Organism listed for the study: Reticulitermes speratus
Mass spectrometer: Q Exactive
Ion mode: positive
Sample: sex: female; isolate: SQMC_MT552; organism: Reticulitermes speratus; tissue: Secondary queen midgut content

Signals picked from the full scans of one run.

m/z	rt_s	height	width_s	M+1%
416.389	1762	8.2e4	11	43
381.841	1762	2.2e4	29	-
304.230	1764	3.9e4	9	-
697.526	1764	2.3e4	11	-
492.441	1767	3.4e4	20	-
460.415	1767	3.1e4	6	-
678.507	1767	2.8e4	15	51
340.063	1767	2.5e4	45	-
401.764	1769	2.6e4	25	-
680.336	1769	2.2e4	14	-
850.252	1770	1.2e5	11	80
876.561	1770	8.2e4	9	47
304.266	1770	5.2e4	52	-
335.222	1770	2.6e4	21	-
476.307	1770	2.5e4	49	-
480.405	1772	4.7e4	7	-
515.179	1772	2.4e4	54	-
304.263	1772	2.3e4	13	-
489.397	1772	2.2e4	47	-
900.416	1772	2.1e4	11	-
833.574	1774	5.6e4	30	44
806.555	1774	4.9e4	26	48
916.569	1774	3.7e4	54	-
712.471	1774	3.6e4	10	-
235.137	1774	2.4e4	7	-
241.216	1774	2.3e4	61	-
355.285	1774	2.2e4	22	-
626.216	1780	8.1e4	10	45
230.248	1780	2.5e4	38	-
241.122	1780	2.4e4	296	-
280.934	1780	2.3e4	74	-
658.510	1781	2.6e4	33	-
565.363	1783	2.4e4	49	-
513.843	1784	2.8e4	10	-
313.143	1784	2.5e4	53	-
335.971	1784	2.3e4	20	-
630.494	1788	7.8e4	12	41
345.939	1788	2.9e4	68	-
338.907	1788	2.5e4	27	-
437.318	1792	7.8e4	11	33
676.298	1792	2.1e4	77	-
704.523	1793	9.6e4	25	49
383.331	1795	2.8e4	10	-
960.595	1795	2.4e4	27	-
366.373	1797	2.5e4	15	-
617.502	1799	9.0e4	18	47
526.432	1799	2.8e4	119	-
319.872	1799	2.5e4	20	-
817.400	1799	2.3e4	22	-
303.217	1803	2.5e4	72	-
300.024	1803	2.3e4	35	-
450.827	1803	2.2e4	62	-
790.524	1805	6.7e4	25	-
658.510	1805	2.6e4	32	-
316.986	1805	2.4e4	88	-
240.930	1805	2.3e4	6	-
281.100	1808	2.3e4	74	-
717.555	1810	5.2e4	14	-
832.571	1815	1.3e5	66	-
513.843	1815	2.6e4	12	-
386.254	1815	2.2e4	124	-
304.266	1816	4.5e4	15	-
349.997	1816	4.0e4	103	-
447.230	1816	2.1e4	80	-
516.426	1818	6.4e4	12	32
241.204	1818	2.9e4	9	-
321.206	1818	2.3e4	85	-
677.560	1820	6.0e4	13	49
604.420	1820	3.0e4	7	-
689.559	1820	2.7e4	13	-
264.961	1820	2.3e4	122	-
569.364	1822	6.4e4	10	-
298.878	1822	2.1e4	122	-
553.390	1823	6.1e4	8	-
644.510	1825	9.1e4	10	62
354.115	1825	2.2e4	122	-
651.424	1826	3.7e4	11	-
680.337	1826	2.1e4	20	-
323.957	1828	2.9e4	30	-
332.948	1828	2.4e4	17	-
662.476	1830	7.1e4	15	33
274.975	1833	2.7e4	37	-
383.331	1833	2.5e4	15	-
468.804	1838	2.2e4	7	-
241.204	1838	2.2e4	39	-
513.843	1840	4.6e4	7	-
452.873	1840	2.9e4	10	-
702.536	1842	2.3e4	52	-
385.347	1843	9.8e4	13	37
659.513	1843	4.2e4	22	-
718.539	1846	5.4e4	40	-
840.560	1846	2.7e4	8	-
610.577	1846	2.5e4	10	-
808.570	1848	9.8e4	26	55
688.492	1848	3.8e4	10	-
689.559	1848	2.9e4	22	-
411.362	1848	2.8e4	10	-
401.262	1850	5.6e4	40	-
259.966	1850	2.1e4	49	-
852.561	1852	1.1e5	11	39
640.588	1853	6.5e4	12	53
316.002	1853	6.3e4	538	-
857.516	1853	4.0e4	11	-
791.527	1853	3.3e4	70	-
619.518	1855	4.5e4	14	-
492.441	1855	4.1e4	10	-
425.915	1857	2.4e4	70	-
304.266	1860	5.0e4	34	-
677.523	1860	4.3e4	12	-
242.925	1860	3.5e4	146	-
594.525	1860	2.9e4	45	-
533.842	1860	2.5e4	40	-
658.527	1862	1.3e5	10	39
907.531	1862	6.7e4	11	49
708.440	1862	2.7e4	7	-
565.363	1862	2.6e4	12	-
923.503	1863	3.8e4	12	61
335.971	1863	2.6e4	14	-
287.089	1863	2.3e4	94	-
665.439	1865	3.0e4	11	-
434.853	1865	2.9e4	256	-
522.150	1867	3.3e4	7	-
447.347	1867	2.2e4	42	-
688.492	1869	9.6e4	11	33
482.421	1869	2.9e4	9	-
512.331	1869	2.8e4	9	-
719.542	1869	2.4e4	39	-
905.515	1871	3.6e4	8	-
744.261	1871	2.6e4	11	-
340.063	1871	2.1e4	119	-
861.549	1873	6.3e4	14	-
723.542	1873	5.2e4	13	55
601.520	1873	4.5e4	10	-
472.436	1873	2.4e4	16	-
515.179	1875	2.4e4	48	-
691.575	1875	2.2e4	10	-
278.893	1875	2.2e4	17	-
766.524	1879	4.0e4	22	-
441.888	1879	3.5e4	30	-
856.568	1879	2.5e4	16	-
338.907	1879	2.3e4	24	-
395.277	1879	2.3e4	37	-
676.491	1880	4.8e4	13	-
409.383	1881	3.5e4	13	-
442.426	1881	3.3e4	10	-
631.518	1881	2.8e4	25	-
677.523	1883	6.4e4	12	46
490.462	1883	5.8e4	10	-
237.164	1883	3.0e4	33	-
721.560	1883	2.5e4	30	-
304.266	1885	4.6e4	34	-
744.555	1886	1.0e5	23	51
720.556	1886	3.3e4	34	-
808.571	1888	1.2e5	21	-
764.544	1890	3.0e4	8	-
361.913	1890	2.9e4	27	-
249.155	1890	2.4e4	37	-
924.271	1892	9.0e4	9	75
508.436	1892	6.1e4	11	41
426.431	1892	2.4e4	9	-
683.510	1894	4.0e4	31	-
809.574	1897	6.2e4	21	-
706.539	1899	7.1e4	16	-
533.843	1899	3.0e4	46	-
679.455	1899	2.6e4	8	-
716.568	1899	2.5e4	7	-
318.191	1899	2.2e4	16	-
658.527	1900	1.2e5	10	42
714.508	1900	5.0e4	24	-
645.514	1900	4.4e4	11	-
665.499	1902	4.7e4	22	42
399.362	1904	6.8e4	11	-
804.551	1904	4.9e4	10	61
568.509	1904	3.7e4	11	-
830.494	1904	3.5e4	17	-
681.474	1904	2.5e4	13	-
513.843	1906	4.7e4	24	-
455.410	1906	4.2e4	14	-
676.491	1906	2.7e4	8	-
806.570	1908	1.3e5	26	38
1210.815	1908	9.6e4	8	75
472.436	1908	6.7e4	17	-
872.542	1908	4.7e4	34	-
809.588	1908	4.3e4	11	-
786.530	1908	3.5e4	47	-
820.526	1908	3.2e4	17	-
814.521	1910	6.0e4	18	43
422.103	1910	2.7e4	47	-
856.569	1914	2.9e4	15	-
373.901	1915	2.6e4	30	-
681.254	1915	2.4e4	65	-
762.221	1915	2.3e4	20	-
393.066	1917	7.9e4	21	-
522.597	1917	4.6e4	14	-
447.231	1917	2.2e4	27	-
644.510	1919	1.2e5	16	-
546.452	1919	3.0e4	10	-
338.907	1919	2.5e4	10	-
700.234	1922	7.5e4	8	58
716.565	1922	4.6e4	15	-
